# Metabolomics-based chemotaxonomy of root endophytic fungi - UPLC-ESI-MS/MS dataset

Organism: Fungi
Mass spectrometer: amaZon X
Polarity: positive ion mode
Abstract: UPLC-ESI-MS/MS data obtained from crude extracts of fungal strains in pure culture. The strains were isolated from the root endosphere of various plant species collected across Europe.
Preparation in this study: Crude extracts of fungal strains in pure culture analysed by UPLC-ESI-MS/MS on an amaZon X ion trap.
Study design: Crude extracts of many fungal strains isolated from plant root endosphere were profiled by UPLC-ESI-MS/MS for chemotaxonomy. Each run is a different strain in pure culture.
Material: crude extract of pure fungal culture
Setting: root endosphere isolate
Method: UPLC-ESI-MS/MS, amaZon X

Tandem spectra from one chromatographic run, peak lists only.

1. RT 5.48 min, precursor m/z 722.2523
MZ Relative
396.3359 70
412.2874 45
414.3057 360
415.2755 98
574.3287 46
576.3199 1000
577.3057 332
578.2993 59
704.4078 39
720.3916 226

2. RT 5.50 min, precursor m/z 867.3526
MZ Relative
412.3442 77
413.3636 38
414.3507 221
415.3165 50
576.3704 66
720.5367 170
721.4883 97
722.3986 1000
723.3457 430
850.4305 66

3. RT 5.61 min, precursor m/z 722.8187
MZ Relative
378.3192 1000
379.2870 177
396.2902 310
414.3270 224
416.3061 153
576.3203 512
577.3267 226
578.3477 651
704.3721 899
705.3885 430

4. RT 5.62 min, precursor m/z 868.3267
MZ Relative
396.2877 156
398.3107 176
414.3049 217
720.4174 161
721.3608 142
722.4018 1000
723.3929 369
850.4511 382
851.4723 147
866.4653 581

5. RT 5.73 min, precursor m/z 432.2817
MZ Relative
155.0413 211
195.1179 185
223.1415 186
251.1629 651
269.1465 166
412.2550 434
413.2085 363
414.2903 414
415.1965 256
430.2973 1000

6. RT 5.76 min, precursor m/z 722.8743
MZ Relative
378.2996 336
398.3323 146
414.3235 534
574.3401 142
576.3466 1000
577.3203 384
578.3193 243
704.3636 827
705.3809 427
720.3622 558

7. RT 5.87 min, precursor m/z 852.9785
MZ Relative
380.2784 31
398.3217 231
399.3492 57
560.2706 15
561.2706 11
706.4111 1000
707.3848 476
708.4004 106

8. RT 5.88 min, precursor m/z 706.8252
MZ Relative
367.3605 14
380.3335 38
381.3766 23
398.3335 344
399.3105 95
400.2534 14
560.3462 1000
561.3187 390
562.3871 68
563.3257 17

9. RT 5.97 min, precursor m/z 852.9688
MZ Relative
380.3522 27
398.3415 227
399.3596 60
560.3260 28
561.3861 16
706.4243 1000
707.3860 452
708.3982 104
850.5879 12

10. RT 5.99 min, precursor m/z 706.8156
MZ Relative
380.3004 52
381.2531 28
398.3345 335
399.3644 107
400.3638 17
558.2650 15
560.3483 1000
561.3306 386
562.3535 73
704.4194 63

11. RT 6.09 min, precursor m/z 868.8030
MZ Relative
380.2724 57
398.3509 423
399.3529 150
561.3970 48
706.4216 956
707.4147 336
708.5093 90
722.4155 1000
723.3941 472
724.3826 82

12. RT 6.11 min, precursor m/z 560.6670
MZ Relative
380.3521 122
381.3246 45
398.3260 1000
399.3286 219
400.3571 68
470.2619 47
524.9941 42
541.2109 71
542.2762 220
543.2460 108

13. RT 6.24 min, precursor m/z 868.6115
MZ Relative
398.3332 428
412.3451 112
706.4432 1000
707.4240 368
708.3962 96
720.4384 267
721.4698 229
722.4260 978
723.4437 381
866.4725 970

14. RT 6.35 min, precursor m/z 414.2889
MZ Relative
267.1171 52
355.0152 55
369.0281 123
382.2094 60
394.2821 99
395.2438 84
396.3246 619
397.2820 426
398.1285 75
412.3303 1000

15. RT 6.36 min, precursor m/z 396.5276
MZ Relative
126.0957 172
148.0563 190
157.0539 282
162.0522 173
253.2218 173
325.2392 1000
377.0907 236
378.3115 354
380.2106 931
381.3028 620

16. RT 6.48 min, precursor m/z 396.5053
MZ Relative
126.1104 173
157.1266 169
241.1306 167
325.2501 157
368.1161 1000
377.1667 335
378.1299 439
379.1395 200
380.2379 263
381.2326 245

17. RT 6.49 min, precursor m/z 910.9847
MZ Relative
398.3392 305
399.3645 155
748.3987 1000
749.4236 341
750.3773 77
764.4207 829
765.4124 508
850.4850 515
851.3969 171
890.2320 85

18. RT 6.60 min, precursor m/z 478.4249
MZ Relative
380.3035 1000
381.3023 276
382.3240 51
398.3185 557
399.3481 145
441.1608 24
459.2507 49
460.2507 403
461.2615 135
462.1801 48

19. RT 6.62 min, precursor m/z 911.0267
MZ Relative
595.0175 279
681.9404 455
690.9194 229
748.4774 1000
749.3850 435
764.3868 841
765.4500 784
850.4736 518
851.4198 290
908.4500 309

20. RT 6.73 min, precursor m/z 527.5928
MZ Relative
353.1367 97
355.1309 431
367.1132 164
439.1973 160
441.1947 624
457.2272 874
458.2122 199
459.2430 97
509.2693 1000
510.2480 310

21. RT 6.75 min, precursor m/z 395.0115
MZ Relative
145.1530 236
150.1551 452
152.1748 503
157.1078 386
162.1326 269
164.1440 739
166.1558 1000
171.1268 317
380.2462 388
381.2556 553

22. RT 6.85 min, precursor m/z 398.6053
MZ Relative
143.1000 254
157.1005 435
158.1553 324
158.9904 210
211.1887 201
253.1724 559
255.2093 211
327.2894 1000
382.2219 349
383.2939 486

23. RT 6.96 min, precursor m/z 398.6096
MZ Relative
126.1354 301
142.0942 239
143.1130 287
157.0730 533
159.0965 442
197.0566 236
253.1333 692
327.2776 1000
383.2761 446
396.3062 666

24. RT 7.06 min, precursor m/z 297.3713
MZ Relative
133.0879 30
155.0723 73
177.0774 34
191.0979 68
209.0760 44
219.1494 102
247.1106 61
265.1277 84
279.1625 1000
280.1880 145

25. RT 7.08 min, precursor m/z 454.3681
MZ Relative
171.0970 88
197.9400 65
211.0658 62
269.1345 109
279.1213 1000
311.1065 203
382.0809 205
435.2242 197
436.0699 92
437.2426 83

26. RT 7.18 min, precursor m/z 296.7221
MZ Relative
125.0702 349
137.0776 322
153.0669 465
155.0612 580
189.1019 516
193.0335 814
207.0779 765
217.1446 606
263.1177 1000
279.1585 529

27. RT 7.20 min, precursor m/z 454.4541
MZ Relative
229.2241 264
279.1201 1000
285.0836 214
372.9468 412
382.0718 178
396.2049 191
419.1950 202
435.2478 677
436.2577 575
437.1902 952

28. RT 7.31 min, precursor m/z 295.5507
MZ Relative
109.1196 506
153.0403 385
155.0458 519
167.0538 283
189.1136 600
193.0489 783
207.1074 612
217.1065 461
263.1105 1000
277.1822 304

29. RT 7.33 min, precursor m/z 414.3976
MZ Relative
150.0640 806
204.1583 857
205.1297 220
382.2496 622
383.2850 250
395.2701 162
396.2770 1000
397.3012 331
398.2427 139
412.2689 190

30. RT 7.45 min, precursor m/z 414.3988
MZ Relative
150.1916 373
176.0665 1000
189.0948 399
204.1056 478
232.1322 644
233.1312 408
382.2120 395
395.1929 433
396.2794 738
397.2620 455
